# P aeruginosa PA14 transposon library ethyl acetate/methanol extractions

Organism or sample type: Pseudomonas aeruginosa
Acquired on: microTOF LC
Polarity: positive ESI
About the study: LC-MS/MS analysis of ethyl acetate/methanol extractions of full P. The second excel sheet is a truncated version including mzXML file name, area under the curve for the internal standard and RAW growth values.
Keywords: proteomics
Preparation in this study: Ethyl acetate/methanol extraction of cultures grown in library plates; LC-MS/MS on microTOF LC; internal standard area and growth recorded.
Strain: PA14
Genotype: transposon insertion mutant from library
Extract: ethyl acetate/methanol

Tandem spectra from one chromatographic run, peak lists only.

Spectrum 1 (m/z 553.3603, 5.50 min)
LARGE, > 40 %: 211.1335	357.1884	407.2762
MEDIUM, 10–40 %: 169.0497	237.1464	297.2355	358.1926	408.2851	498.0197
SMALL, ≤ 10 %: 251.1032	307.1519	309.1659	314.1898	385.2151

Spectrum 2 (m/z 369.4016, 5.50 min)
LARGE, > 40 %: 324.3272
MEDIUM, 10–40 %: 325.3309
SMALL, ≤ 10 %: 107.0852	123.1175	142.1615	152.0631	153.1339	202.1797	237.0148	326.3345	327.0750	328.0894	367.3136

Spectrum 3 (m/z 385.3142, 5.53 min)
LARGE, > 40 %: 324.3287
MEDIUM, 10–40 %: 153.1291	161.1309	325.3345
SMALL, ≤ 10 %: 95.0890	111.0791	114.1361	121.0961	135.1184	171.1361	221.1381	269.9789	326.3433	340.2833

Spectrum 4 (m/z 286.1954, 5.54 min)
LARGE, > 40 %: 175.0647	186.0573
MEDIUM, 10–40 %: 172.0712	176.0753	188.0650	189.0778	202.0890
SMALL, ≤ 10 %: 146.0574	159.0688	187.0575	200.0645	201.1045	216.1057	284.3210

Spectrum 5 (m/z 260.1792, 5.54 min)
LARGE, > 40 %: 175.0699
MEDIUM, 10–40 %: 176.0910	186.0650	188.0788	214.1238	217.0249	257.3019	258.1512

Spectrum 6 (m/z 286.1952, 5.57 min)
LARGE, > 40 %: 175.0645	186.0564
MEDIUM, 10–40 %: 130.0615	146.0630	174.0562	187.0563	188.0671	189.0789	202.0846
SMALL, ≤ 10 %: 147.0653	162.0625	168.0812	229.1135	284.3308

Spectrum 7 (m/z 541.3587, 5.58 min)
LARGE, > 40 %: 283.2719	340.3158	357.1895	395.2713
MEDIUM, 10–40 %: 81.0718	211.1300	213.1454	225.1490	253.1776	311.2760	373.2000	396.2802	437.2257	497.2999

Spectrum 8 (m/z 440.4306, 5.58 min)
LARGE, > 40 %: 283.2649	340.3208
MEDIUM, 10–40 %: 184.1743	300.2978	301.3015	341.3285
SMALL, ≤ 10 %: 102.0956	176.1754	185.1097	209.1075	275.1664	284.2698	290.0049	343.3350

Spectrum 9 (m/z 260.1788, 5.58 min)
LARGE, > 40 %: 147.0720	175.0660
MEDIUM, 10–40 %: 134.0501	170.0952	185.0490	186.0474	187.0612	189.0676	191.0888	201.0843	219.1048	223.1519

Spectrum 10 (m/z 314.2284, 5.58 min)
LARGE, > 40 %: 175.0659	186.0555
MEDIUM, 10–40 %: 111.0454	146.0603	187.1532	188.0699	188.1660	202.0798	210.1411	220.1060	227.2072	239.1486	296.3236	312.1875

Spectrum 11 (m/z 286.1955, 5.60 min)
LARGE, > 40 %: 175.0638	186.0576
MEDIUM, 10–40 %: 146.0617	147.0664	159.0688	174.0582	187.0625	188.0720	202.0867
SMALL, ≤ 10 %: 158.0548	162.0624	176.0766	178.0839	258.1508

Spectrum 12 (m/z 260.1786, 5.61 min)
LARGE, > 40 %: 146.0583	175.0644
MEDIUM, 10–40 %: 133.0482	159.0660	172.1295	186.0508	187.0658	188.0636	209.0981	258.1719

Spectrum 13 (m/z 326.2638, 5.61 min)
LARGE, > 40 %: 184.0748
MEDIUM, 10–40 %: 140.1468	146.0312	159.0692	172.0783	186.0919	203.0957	207.1304	221.1147	225.0122	254.1113	270.1949	271.2261	289.1323

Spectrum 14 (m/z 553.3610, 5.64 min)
LARGE, > 40 %: 211.1332	357.1894	407.2763
MEDIUM, 10–40 %: 270.1776	358.1868	385.2204	408.2744	409.2936	423.2167	437.2299
SMALL, ≤ 10 %: 113.0085	143.0060	187.0622	221.1000

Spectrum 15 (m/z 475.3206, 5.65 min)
LARGE, > 40 %: 251.0445	307.1122	363.1743
MEDIUM, 10–40 %: 156.0739	252.0548	381.1719
SMALL, ≤ 10 %: 94.0650	189.0150	287.1140	308.0904	364.1924	365.1906	380.1895	455.3352

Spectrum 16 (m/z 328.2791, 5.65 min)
LARGE, > 40 %: 326.2513
MEDIUM, 10–40 %: 159.0680	168.0812	172.0785	184.0747	189.0441
SMALL, ≤ 10 %: 185.0829	187.1008	243.1672	249.0969	253.1066	255.1263	271.1268	326.3775

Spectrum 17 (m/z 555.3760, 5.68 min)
LARGE, > 40 %: 211.1318	357.1884	409.2945	553.3360
MEDIUM, 10–40 %: 187.0608	212.1401	237.1523	239.1627	358.1893	383.2002	385.2231	407.2736	410.2950	465.2558

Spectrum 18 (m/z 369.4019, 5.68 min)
LARGE, > 40 %: 324.3292	325.3333
SMALL, ≤ 10 %: 86.1002	100.1123	135.1151	177.8122	256.1991	263.0078	263.1215	280.2974	312.1543	326.3391	328.1422	366.3127

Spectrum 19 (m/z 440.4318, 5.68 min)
LARGE, > 40 %: 283.2637	340.3196
MEDIUM, 10–40 %: 301.3043
SMALL, ≤ 10 %: 85.0683	102.0926	151.1450	165.1690	284.2633	284.8617	311.2878	324.0217	341.3331	384.3399	385.3402

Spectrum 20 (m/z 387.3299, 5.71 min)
LARGE, > 40 %: 324.3276
MEDIUM, 10–40 %: 153.1292	163.1506	325.3297
SMALL, ≤ 10 %: 83.0522	97.1028	107.0917	109.1062	135.1298	167.1489	181.1594	196.1709	326.3395	347.2319

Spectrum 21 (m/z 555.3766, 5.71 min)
LARGE, > 40 %: 211.1318	357.1949	409.2930
MEDIUM, 10–40 %: 169.0462	187.0562	239.1667	358.1832	385.2226	386.2248	410.2934
SMALL, ≤ 10 %: 367.2079	383.2101	412.2108	552.6534

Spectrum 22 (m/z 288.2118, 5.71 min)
LARGE, > 40 %: 186.0552	286.1844
MEDIUM, 10–40 %: 146.0588	174.0601	175.0643	188.0745	189.0763
SMALL, ≤ 10 %: 134.0576	147.0695	158.0631	172.0712	187.0610	202.0899	270.1819

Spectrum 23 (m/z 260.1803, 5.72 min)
LARGE, > 40 %: 175.0633
MEDIUM, 10–40 %: 147.0744	158.0551	187.0662	189.0766	258.2024
SMALL, ≤ 10 %: 244.1723

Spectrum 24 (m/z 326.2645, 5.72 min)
LARGE, > 40 %: 159.0663	160.0728	172.0756	184.0730	186.0939	227.1076	273.1404
MEDIUM, 10–40 %: 110.9783	183.0689	222.1060	229.2006	244.1723	308.2810	324.2889

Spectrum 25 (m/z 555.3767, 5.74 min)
LARGE, > 40 %: 211.1325	357.1927	409.2943
MEDIUM, 10–40 %: 169.0545	187.0595	239.1625	286.1863	313.1044	358.1982	385.2279	410.2901	411.1966	465.2498
SMALL, ≤ 10 %: 537.3478

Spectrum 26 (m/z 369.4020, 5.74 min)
LARGE, > 40 %: 324.3288
MEDIUM, 10–40 %: 325.3293
SMALL, ≤ 10 %: 142.1614	143.1587	172.0880	174.0501	186.0911	200.1366	243.1973	303.1879

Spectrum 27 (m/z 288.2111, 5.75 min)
LARGE, > 40 %: 175.0651	186.0608	286.1839
MEDIUM, 10–40 %: 92.0607	147.0688	148.0810	174.0585	176.0685	178.1182	179.1131	187.0643	188.0746	198.0860	202.0865

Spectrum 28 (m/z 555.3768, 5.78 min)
LARGE, > 40 %: 211.1309	357.1873	409.2927
MEDIUM, 10–40 %: 187.0655	239.1652	358.1935	385.2144	410.2953	411.2083
SMALL, ≤ 10 %: 229.1383	386.2164	436.2676	535.3276	553.3348

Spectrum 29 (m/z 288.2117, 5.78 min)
LARGE, > 40 %: 175.0652	186.0591	286.1809
MEDIUM, 10–40 %: 147.0687	174.0555	176.0746	187.0541	188.0723	200.0737	202.0802
SMALL, ≤ 10 %: 119.0777	130.0660	201.0724	214.0868

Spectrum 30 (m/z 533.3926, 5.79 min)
LARGE, > 40 %: 135.1173	153.1294	163.1499	171.1401	181.1606	199.1727
MEDIUM, 10–40 %: 154.1316	164.1578	172.1449	182.1624
SMALL, ≤ 10 %: 95.0856	97.0654	109.1018	111.0872

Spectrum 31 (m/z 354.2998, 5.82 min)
LARGE, > 40 %: 159.0698	160.0729	172.0746
MEDIUM, 10–40 %: 184.0795	198.0862	295.2390	311.2588	317.2538	323.2536	324.3432	352.2682

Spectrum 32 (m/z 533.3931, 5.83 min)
LARGE, > 40 %: 153.1289	163.1505	171.1403	181.1609	199.1727
MEDIUM, 10–40 %: 97.0676	107.0882	135.1192
SMALL, ≤ 10 %: 83.0872	111.0834	172.1388	182.1684	189.1469	200.1752

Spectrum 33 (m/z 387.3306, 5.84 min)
LARGE, > 40 %: 324.3281	325.3265
MEDIUM, 10–40 %: 83.0869	121.1029	135.1160	153.1309	163.1527	181.1591
SMALL, ≤ 10 %: 97.0681	107.0887	109.0994	326.3311	329.1697	385.3520

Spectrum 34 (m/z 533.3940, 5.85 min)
LARGE, > 40 %: 153.1297	163.1500	181.1601	199.1699
MEDIUM, 10–40 %: 135.1210	154.1290	171.1380	182.1675
SMALL, ≤ 10 %: 97.0644	107.0867	111.0822	125.0967	136.1186	164.1566

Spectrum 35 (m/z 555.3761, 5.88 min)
LARGE, > 40 %: 211.1311	357.1867	409.2912
MEDIUM, 10–40 %: 102.0922	239.1671	283.2579	286.1898	298.3014	340.3178	358.1862	385.2190	410.3079	451.2904	532.0645

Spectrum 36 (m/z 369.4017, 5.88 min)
LARGE, > 40 %: 324.3281
MEDIUM, 10–40 %: 325.3340
SMALL, ≤ 10 %: 100.1120	159.0820	172.0875	203.1046	204.1870

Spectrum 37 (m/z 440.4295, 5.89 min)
LARGE, > 40 %: 340.3212
MEDIUM, 10–40 %: 102.0922	283.2651	341.3201
SMALL, ≤ 10 %: 81.0717	85.0621	137.1373	146.0632	175.0602	184.1740	229.1517	285.2589	299.9991	437.3619

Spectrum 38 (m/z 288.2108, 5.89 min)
LARGE, > 40 %: 175.0638	186.0553	286.1803
MEDIUM, 10–40 %: 146.0638	147.0701	176.0629	187.0609	188.0697	200.0654	202.0795
SMALL, ≤ 10 %: 120.0460	159.0740	201.0725	240.1307

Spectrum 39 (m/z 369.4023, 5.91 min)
LARGE, > 40 %: 324.3282
MEDIUM, 10–40 %: 325.3297
SMALL, ≤ 10 %: 81.0659	95.0875	143.0972	159.0899	172.0840	181.1159	185.0919	258.1913	291.2103	325.2489	326.3256	333.3572

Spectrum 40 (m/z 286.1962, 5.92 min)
LARGE, > 40 %: 175.0652	186.0584
MEDIUM, 10–40 %: 130.0654	174.0589	176.0680	188.0673	197.0819	198.0943	215.0942
SMALL, ≤ 10 %: 159.0739	162.0540	183.0770	187.0568	200.0728

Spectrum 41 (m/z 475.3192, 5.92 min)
LARGE, > 40 %: 251.0499	307.1113	363.1703
MEDIUM, 10–40 %: 252.0560	308.1207	364.1738
SMALL, ≤ 10 %: 191.1853	219.1137	231.0757	288.1944	325.1228	344.1496	365.1654	372.2517

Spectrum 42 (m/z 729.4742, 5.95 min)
LARGE, > 40 %: 315.1115	437.3250
MEDIUM, 10–40 %: 184.1648	199.1809	239.1712	316.1118	333.1143	363.1745	385.2174	397.2905	419.2344	438.3286	531.2810	583.3832

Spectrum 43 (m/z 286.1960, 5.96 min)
LARGE, > 40 %: 147.0650	175.0637	186.0560
MEDIUM, 10–40 %: 120.0457	146.0529	161.0977	176.0816	177.1658	183.0766	184.0838	187.0546	188.0732	191.0879	247.1581

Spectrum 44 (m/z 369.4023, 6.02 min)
LARGE, > 40 %: 324.3259
MEDIUM, 10–40 %: 325.3300
SMALL, ≤ 10 %: 95.0878	109.1129	159.0743	173.0843	198.2115	276.1825	283.2608	325.1884	326.3395	336.3908	340.3184

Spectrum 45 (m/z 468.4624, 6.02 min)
LARGE, > 40 %: 311.2931	368.3534
MEDIUM, 10–40 %: 369.3545
SMALL, ≤ 10 %: 102.0964	123.1174	183.0516	202.1796	226.1901	309.2216	312.2888	328.3273	329.3206	370.3368	410.1373

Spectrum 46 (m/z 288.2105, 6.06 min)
LARGE, > 40 %: 175.0642	186.0574	286.1798
MEDIUM, 10–40 %: 146.0636	147.0685	184.0694	187.0643	188.0744	189.0803	200.0677
SMALL, ≤ 10 %: 171.0693	216.0962	227.1305	230.1084

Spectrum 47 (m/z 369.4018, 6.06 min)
LARGE, > 40 %: 324.3270
MEDIUM, 10–40 %: 325.3282
SMALL, ≤ 10 %: 86.0764	184.0793	317.1966	324.6527	326.3253	348.3491

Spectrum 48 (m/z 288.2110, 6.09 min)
LARGE, > 40 %: 175.0645	186.0565	286.1839
MEDIUM, 10–40 %: 146.0658	187.0589	188.0707	189.0821	200.0730	202.0894	214.0860	252.7819
SMALL, ≤ 10 %: 130.0655	162.0656	183.0685

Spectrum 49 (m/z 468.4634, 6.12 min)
LARGE, > 40 %: 311.2939	368.3524
MEDIUM, 10–40 %: 102.0898	328.3210	329.3277	369.3575
SMALL, ≤ 10 %: 96.0907	109.1057	172.1206	219.1700	330.1642	366.0790	370.3720	403.9886

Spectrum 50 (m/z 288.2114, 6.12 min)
LARGE, > 40 %: 175.0650	186.0573	286.1821
MEDIUM, 10–40 %: 146.0582	176.0732	187.0533	188.0692	189.0811	200.1005	202.0881	203.0860	286.0017
SMALL, ≤ 10 %: 220.1241	246.1872

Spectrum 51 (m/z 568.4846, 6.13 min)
LARGE, > 40 %: 368.3555
MEDIUM, 10–40 %: 102.0985	311.3011	369.3531
SMALL, ≤ 10 %: 121.1026	128.1100	169.0488	307.3291	312.2990	314.2055	325.2619	351.2325	385.2131	411.2041

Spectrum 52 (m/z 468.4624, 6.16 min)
LARGE, > 40 %: 311.2944	368.3493
MEDIUM, 10–40 %: 312.3015	328.3202	369.3554
SMALL, ≤ 10 %: 102.0879	185.1700	202.1065	233.1245	313.3114	368.0822	394.3746	397.8632	451.3984

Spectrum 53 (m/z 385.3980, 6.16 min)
LARGE, > 40 %: 324.3255
MEDIUM, 10–40 %: 325.3296	383.2396
SMALL, ≤ 10 %: 85.0974	129.0497	189.9710	288.2052	296.3230	327.2409

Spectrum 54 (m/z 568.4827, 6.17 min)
LARGE, > 40 %: 368.3494
MEDIUM, 10–40 %: 311.2917
SMALL, ≤ 10 %: 102.0947	123.1241	203.0681	286.1786	369.3412	370.3673	370.9738	424.2132	465.2345	507.3351	551.3936	553.3257

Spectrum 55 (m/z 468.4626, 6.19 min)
LARGE, > 40 %: 311.2957	368.3540
MEDIUM, 10–40 %: 102.0926	312.3054	369.3568	466.3097
SMALL, ≤ 10 %: 184.1661	233.1159	237.1362	260.2450	328.3213	359.2958	394.3765	417.4506

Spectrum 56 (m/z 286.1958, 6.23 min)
LARGE, > 40 %: 175.0650	186.0536	188.0682
MEDIUM, 10–40 %: 146.0636	160.0647	176.0656	182.0699	184.0738	185.0838	189.0795	199.0920	201.0770	202.0767	242.1249

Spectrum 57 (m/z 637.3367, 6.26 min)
LARGE, > 40 %: 393.0873	581.2405
MEDIUM, 10–40 %: 147.1197	239.0478	337.0194	525.1813	526.1879	582.2422
SMALL, ≤ 10 %: 163.0146	338.0241	394.0831	469.1120	470.1146	583.2534

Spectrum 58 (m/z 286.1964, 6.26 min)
LARGE, > 40 %: 175.0623	186.0567
MEDIUM, 10–40 %: 147.0663	159.0659	188.0718	200.0730	201.0750	202.0948	232.1653	270.1982	272.1996	273.2085	284.3043
SMALL, ≤ 10 %: 146.0632

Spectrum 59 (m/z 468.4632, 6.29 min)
LARGE, > 40 %: 311.2936	328.3238	368.3532
MEDIUM, 10–40 %: 102.0939	312.3008	313.3029	369.3561
SMALL, ≤ 10 %: 85.0680	184.1692	312.7391	314.8844	318.7644	329.3237	412.3641

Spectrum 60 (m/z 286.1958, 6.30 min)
LARGE, > 40 %: 175.0655	186.0560	187.0570	202.0885
MEDIUM, 10–40 %: 146.0632	147.0694	174.0510	200.0772	216.0957	232.1720	245.1787	258.1330	273.2092	284.3016
